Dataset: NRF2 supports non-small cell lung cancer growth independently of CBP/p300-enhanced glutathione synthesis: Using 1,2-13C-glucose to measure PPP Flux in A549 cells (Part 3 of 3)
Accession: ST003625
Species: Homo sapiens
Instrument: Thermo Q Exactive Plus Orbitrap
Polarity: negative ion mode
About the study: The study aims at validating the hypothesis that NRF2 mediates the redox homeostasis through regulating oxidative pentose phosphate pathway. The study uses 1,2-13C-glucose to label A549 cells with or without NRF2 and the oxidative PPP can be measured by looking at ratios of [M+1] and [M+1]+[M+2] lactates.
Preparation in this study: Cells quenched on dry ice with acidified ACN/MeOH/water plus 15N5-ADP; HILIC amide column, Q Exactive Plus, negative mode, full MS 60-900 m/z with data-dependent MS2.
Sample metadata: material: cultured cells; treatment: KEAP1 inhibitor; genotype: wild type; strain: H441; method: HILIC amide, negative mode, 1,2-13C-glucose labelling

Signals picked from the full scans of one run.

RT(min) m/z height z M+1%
4.07 336.971 3.3e6 1 11
4.07 434.948 2.7e6 1 13
4.07 157.051 4.7e5 - -
4.08 420.933 1.2e6 1 13
4.08 89.023 4.8e6 - -
4.08 116.071 2.5e6 - -
4.08 116.062 5.0e5 - -
4.08 143.031 3.0e5 - -
4.08 322.955 1.4e6 - -
4.08 436.946 6.5e5 - -
4.09 238.994 2.1e6 1 10
4.09 142.980 3.5e5 - -
4.09 310.956 3.1e5 - -
4.09 418.974 4.2e5 - -
4.09 242.043 3.3e5 - -
4.09 406.917 3.2e5 - -
4.10 61.017 4.2e6 - -
4.10 263.097 8.9e5 1 15
4.10 224.978 7.3e5 - -
4.11 233.007 1.3e6 - -
4.11 157.052 6.9e5 - -
4.11 115.039 4.1e5 - -
4.11 138.039 1.3e6 - -
4.11 158.995 5.2e5 - -
4.11 200.033 3.2e5 - -
4.12 221.030 4.7e5 - -
4.12 243.019 3.5e5 - -
4.12 184.058 3.2e5 - -
4.13 102.055 1.4e6 - -
4.13 105.018 4.2e5 - -
4.13 212.004 4.4e5 - -
4.13 211.001 3.7e5 - -
4.13 215.014 3.5e5 - -
4.13 117.018 3.3e5 - -
4.14 309.023 2.2e6 1 18
4.14 75.008 9.5e5 - -
4.14 218.991 6.4e5 1 15
4.14 181.071 4.3e5 - -
4.14 91.030 3.3e6 - -
4.14 138.039 3.3e6 1 4
4.14 149.045 5.5e5 - -
4.14 172.957 4.2e5 - -
4.14 269.249 3.5e5 1 25
4.14 131.034 3.0e5 - -
4.14 168.989 3.0e6 1 4
4.14 203.017 1.9e6 1 14
4.14 114.935 1.6e6 - -
4.14 293.049 1.1e6 1 24
4.14 212.979 9.2e5 - -
4.14 116.933 6.9e5 - -
4.14 61.987 3.8e5 - -
4.14 141.070 3.0e5 - -
4.14 135.970 3.0e5 - -
4.15 167.020 2.7e6 1 5
4.15 141.021 3.1e5 - -
4.15 217.033 2.0e6 - -
4.15 223.020 9.4e5 - -
4.15 116.062 4.5e5 - -
4.16 283.264 6.9e5 - -
4.16 211.082 4.5e5 - -
4.16 73.028 4.2e5 - -
4.16 140.962 3.6e5 - -
4.16 306.982 3.5e5 - -
4.16 201.124 3.3e5 - -
4.16 141.010 3.3e5 - -
4.17 130.086 1.7e6 - -
4.17 88.039 1.1e6 - -
4.17 418.974 5.4e5 - -
4.17 144.972 2.7e6 - -
4.18 322.955 1.5e6 1 8
4.18 224.978 7.7e5 - -
4.18 518.910 6.9e5 - -
4.18 422.931 2.9e5 - -
4.18 343.020 1.5e6 1 10
4.18 249.057 1.3e6 1 13
4.18 436.946 6.2e5 - -
4.19 440.997 5.8e5 - -
4.19 630.902 5.5e5 1 24
4.19 89.023 4.3e6 - -
4.19 128.959 4.3e6 1 2
4.19 240.952 2.7e6 1 7
4.19 648.875 5.6e5 - -
4.19 520.868 4.8e5 - -
4.19 538.974 4.4e5 - -
4.19 356.941 3.2e5 - -
4.19 744.854 3.0e5 - -
4.20 436.907 4.5e6 1 10
4.20 336.971 4.1e6 1 9
4.20 548.899 3.6e6 1 12
4.20 434.948 3.1e6 1 12
4.20 238.994 2.6e6 1 9
4.20 534.884 1.7e6 1 10
4.20 532.925 1.3e6 1 24
4.20 646.877 1.3e6 - -
4.20 420.933 1.2e6 1 15
4.20 324.914 1.1e6 - -
4.20 422.891 8.6e5 - -
4.20 632.861 7.4e5 - -
4.20 634.859 3.8e5 - -
4.20 454.918 3.7e5 - -
4.20 226.936 3.4e5 - -
4.20 139.975 6.1e5 - -
4.20 616.887 3.6e5 - -
4.21 499.921 8.4e5 - -
4.21 132.945 4.9e5 - -
4.21 401.944 1.6e6 - -
4.21 303.967 1.0e6 - -
4.21 385.970 6.6e5 - -
4.21 387.928 6.0e5 - -
4.21 483.947 4.0e5 - -
4.21 403.941 3.7e5 - -
4.21 485.905 3.2e5 - -
4.22 287.993 8.3e5 - -
4.22 371.954 3.1e5 - -
4.22 191.973 4.6e6 1 4
4.22 91.030 2.9e6 - -
4.22 124.006 2.4e6 - -
4.22 352.965 5.6e5 - -
4.22 434.968 4.7e5 - -
4.22 499.941 3.5e5 - -
4.23 109.015 1.8e6 - -
4.23 138.039 9.9e5 - -
4.23 210.937 6.3e5 - -
4.23 109.011 5.9e5 - -
4.23 401.964 5.3e5 - -
4.23 359.955 5.1e5 - -
4.23 336.991 5.1e5 - -
4.23 65.957 5.0e5 - -
4.23 290.088 4.0e5 - -
4.23 483.967 3.4e5 - -
4.23 116.062 3.4e5 - -
4.23 255.986 3.0e5 - -
4.23 282.006 3.7e6 1 15
4.23 64.969 3.2e6 - -
4.23 385.990 7.9e5 - -
4.23 236.000 5.3e5 - -
4.23 270.983 4.7e5 - -
4.23 73.028 4.2e5 - -
4.24 89.023 5.1e6 - -
4.24 114.055 4.5e6 - -
4.24 194.963 1.0e6 - -
4.24 212.979 1.0e6 - -
4.24 114.935 9.6e5 - -
4.24 420.118 8.4e5 - -
4.24 90.046 7.3e5 - -
4.24 120.011 7.2e5 - -
4.24 422.125 6.7e5 - -
4.24 366.072 5.6e5 - -
4.24 220.026 5.6e5 - -
4.24 251.014 5.5e5 - -
4.24 370.016 5.0e5 - -
4.24 116.933 4.3e5 - -
4.24 200.049 4.3e5 - -
4.24 128.034 4.2e5 - -
4.24 222.033 3.0e5 - -
4.24 134.046 5.0e6 - -
4.24 61.017 4.8e6 - -
4.24 266.032 4.3e6 1 14
4.24 168.989 2.6e6 - -
4.24 119.016 1.6e6 - -
4.24 155.001 1.2e6 - -
4.24 235.016 1.2e6 - -
4.24 255.233 1.0e6 1 19
4.24 217.003 4.6e5 - -
4.24 221.030 4.0e5 - -
4.24 192.989 3.1e5 - -
4.25 130.050 3.2e6 - -
4.25 112.984 2.6e6 - -
4.25 140.961 1.2e6 - -
4.25 321.017 8.1e5 - -
4.25 186.017 7.1e5 - -
4.25 145.964 7.0e5 - -
4.25 179.037 6.8e5 - -
4.25 203.017 5.9e5 - -
4.25 369.996 3.8e5 - -
4.25 261.053 3.7e5 - -
4.25 265.075 3.5e5 - -
4.25 354.022 1.9e6 - -
4.25 272.019 1.5e6 - -
4.25 306.982 9.4e5 - -
4.25 422.010 6.6e5 - -
4.25 258.003 4.8e5 - -
4.26 320.997 3.2e6 1 11
4.26 403.000 3.1e6 1 10
4.26 485.004 2.2e6 1 16
4.26 436.025 1.6e6 - -
4.26 388.985 1.1e6 - -
4.26 518.028 7.7e5 - -
4.26 470.988 7.4e5 - -
4.26 432.027 5.5e5 - -
4.26 600.031 4.9e5 - -
4.26 514.030 4.2e5 - -
4.26 504.013 3.5e5 - -
4.26 596.033 3.0e5 - -
4.26 156.027 4.5e6 1 6
4.26 217.033 2.3e6 - -
4.26 567.006 1.7e6 1 18
4.26 201.076 1.2e6 - -
4.26 246.059 7.1e5 - -
4.26 363.077 6.7e5 - -
4.26 140.963 3.7e6 1 7
4.26 402.037 2.6e6 1 14
4.26 199.069 2.4e6 - -
4.26 320.034 2.3e6 - -
4.26 566.043 1.5e6 - -
4.26 238.031 1.0e6 - -
4.26 445.080 9.8e5 - -
4.26 649.010 9.6e5 - -
4.26 322.041 9.2e5 - -
4.26 663.066 8.0e5 - -
4.26 527.082 6.8e5 - -
4.26 458.063 6.1e5 - -
4.26 486.047 5.8e5 - -
4.26 609.086 5.1e5 - -
4.26 447.086 4.5e5 - -
4.26 365.083 4.1e5 - -
4.26 426.982 3.6e5 - -
4.26 529.089 3.5e5 - -
4.26 241.080 3.1e5 - -
4.27 484.040 2.2e6 - -
4.27 254.053 1.9e6 - -
4.27 744.066 1.7e6 - -
4.27 116.971 1.4e6 - -
4.27 648.047 9.0e5 - -
4.27 404.044 8.8e5 - -
4.27 540.066 6.7e5 - -
4.27 222.914 4.3e5 - -
4.27 568.050 4.2e5 - -
4.27 91.049 3.8e5 - -
4.27 650.053 3.5e5 - -
4.28 440.998 4.5e6 1 13
4.28 276.992 4.5e6 - -
4.28 212.054 3.6e6 - -
4.28 662.063 3.0e6 - -
4.28 664.069 9.6e5 - -
4.28 198.038 6.5e5 - -
4.28 173.033 5.5e5 - -
4.28 634.994 5.2e5 - -
4.28 223.011 5.0e5 - -
4.28 299.036 4.5e5 - -
4.28 109.985 4.1e5 - -
4.28 68.780 4.0e5 - -
4.28 144.023 3.7e5 - -
4.28 64.452 3.2e5 - -
4.28 538.021 3.9e6 - -
4.28 605.005 1.9e6 - -
4.28 79.450 9.4e5 - -
4.28 376.061 7.5e5 - -
4.28 304.855 6.4e5 - -
4.28 386.786 5.1e5 - -
4.28 746.073 3.7e5 - -
4.29 523.001 3.6e6 1 16
4.29 458.076 1.8e6 - -
4.29 294.057 9.8e5 - -
4.29 223.031 7.3e5 - -
4.29 95.979 3.6e5 - -
4.29 155.032 3.4e5 - -
4.29 376.072 2.7e6 - -
4.29 687.008 1.5e6 - -
4.29 294.069 1.3e6 - -
4.29 540.080 1.2e6 - -
4.29 198.049 8.2e5 - -
4.29 149.045 7.7e5 - -
4.29 223.127 7.4e5 - -
4.29 622.080 7.2e5 - -
4.29 306.017 5.7e5 - -
4.29 469.355 5.7e5 - -
4.29 294.983 3.9e5 - -
4.30 305.009 1.4e6 - -
4.30 305.194 1.2e6 - -
4.30 130.061 1.1e6 - -
4.30 61.338 8.1e5 - -
4.30 469.002 7.4e5 - -
4.30 77.893 4.0e5 - -
4.30 194.988 1.3e6 - -
4.30 387.271 1.0e6 - -
4.30 362.982 1.0e6 - -
4.30 293.012 9.9e5 - -
4.30 239.077 9.0e5 - -
4.30 704.083 6.6e5 - -
4.30 280.979 6.2e5 - -
4.30 550.989 6.1e5 - -
4.30 305.047 6.0e5 - -
4.30 119.034 5.4e5 - -
4.30 344.980 5.0e5 - -
4.30 636.043 4.7e5 - -
4.30 112.050 4.6e5 - -
4.30 88.562 3.3e5 - -
4.30 171.027 1.1e6 - -
4.30 70.450 5.0e5 - -
4.31 141.023 4.4e6 - -
4.31 141.007 1.6e6 - -
4.31 539.022 1.2e6 - -
4.31 141.028 1.2e6 - -
4.31 731.013 5.5e5 - -
4.31 94.979 3.7e5 - -
4.31 370.011 4.8e5 - -
4.31 526.988 3.8e5 - -
4.32 127.005 7.8e5 - -
4.32 551.448 4.1e5 - -
4.32 96.757 7.4e5 - -
4.32 118.968 5.5e5 - -
4.33 248.999 3.9e6 - -
4.33 375.015 1.3e6 - -
4.33 68.781 6.5e5 - -
4.33 251.006 4.9e5 - -
4.33 703.029 4.2e5 - -
4.33 114.935 3.6e5 - -
4.33 141.008 3.2e6 - -
4.33 331.003 2.5e6 - -
4.33 413.005 2.4e6 - -
4.33 495.009 2.4e6 - -
4.33 145.013 2.1e6 - -
4.33 783.027 2.0e6 - -
4.33 577.012 1.7e6 - -
4.33 457.019 1.3e6 - -
4.33 79.450 1.2e6 - -
4.33 101.023 1.1e6 - -
4.33 70.337 7.5e5 - -
4.33 468.701 7.0e5 - -
4.33 222.912 6.8e5 - -
4.33 444.985 6.7e5 - -
4.33 223.011 6.6e5 - -
4.33 741.019 6.2e5 - -
4.33 308.031 6.0e5 - -
4.33 117.258 5.4e5 - -
4.33 166.995 4.3e6 - -
4.33 70.338 2.7e6 - -
4.33 386.781 1.1e6 - -
4.33 879.045 1.0e6 - -
4.33 659.015 9.4e5 - -
4.33 472.038 7.6e5 - -
4.33 126.954 7.0e5 - -
4.33 865.030 4.7e5 - -
4.33 636.044 3.9e5 - -
4.33 73.028 3.3e5 - -
4.34 798.046 1.4e6 - -
4.34 141.005 1.3e6 - -
4.34 111.019 3.2e5 - -
4.34 223.008 9.6e5 - -
4.34 550.615 4.6e5 - -
4.35 61.226 1.3e6 - -
4.35 144.024 3.8e5 - -
4.35 117.018 9.9e5 - -
4.36 221.004 8.3e5 - -
4.36 307.028 4.7e6 1 12
4.36 119.034 4.4e5 - -
4.37 702.027 1.4e6 - -
4.37 186.038 8.3e5 - -
4.37 799.048 6.2e5 - -
4.37 387.053 1.9e6 - -
4.37 305.042 1.9e6 - -
4.37 364.060 1.9e6 - -
4.37 446.063 1.8e6 - -
4.37 79.450 1.2e6 - -
4.37 528.067 1.1e6 - -
4.37 610.070 5.0e5 - -
4.37 282.057 1.5e6 - -
4.37 140.999 8.2e5 - -
4.37 95.980 4.7e5 - -
4.37 114.935 4.1e5 - -
4.38 118.050 3.8e6 - -
4.38 635.041 2.5e6 - -
4.38 141.034 7.7e5 - -
4.38 554.040 7.2e5 - -
4.38 305.047 6.2e5 - -
4.38 454.997 5.6e5 - -
4.38 79.450 1.1e6 - -
4.38 70.450 4.8e5 - -
4.38 288.008 4.6e5 - -
4.39 201.057 7.3e5 - -
4.39 95.980 6.9e5 - -
4.39 116.071 4.4e5 - -
4.39 284.991 7.7e5 - -
4.39 82.002 6.9e5 - -
4.39 359.999 5.5e5 - -
4.40 580.059 3.1e6 1 23
4.40 109.985 3.8e5 - -
4.40 252.046 2.7e6 - -
4.40 662.063 1.9e6 - -
4.40 744.066 9.3e5 - -
4.40 366.994 6.3e5 - -
4.40 166.043 9.3e5 - -
4.40 277.054 3.6e5 - -
4.41 382.995 7.0e5 - -
4.41 812.052 3.7e5 - -
4.41 238.031 2.6e6 - -
4.41 730.050 1.5e6 - -
4.41 387.273 1.1e6 - -
4.41 115.002 1.0e6 - -
4.41 79.450 9.3e5 - -
4.41 300.992 8.8e5 - -
4.41 621.025 8.0e5 - -
4.41 469.358 7.1e5 - -
4.41 127.046 6.7e5 - -
4.41 294.983 5.6e5 - -
4.42 74.023 4.8e6 - -
4.42 566.043 4.1e6 1 22
4.42 648.047 2.5e6 1 30
4.42 305.196 1.3e6 - -
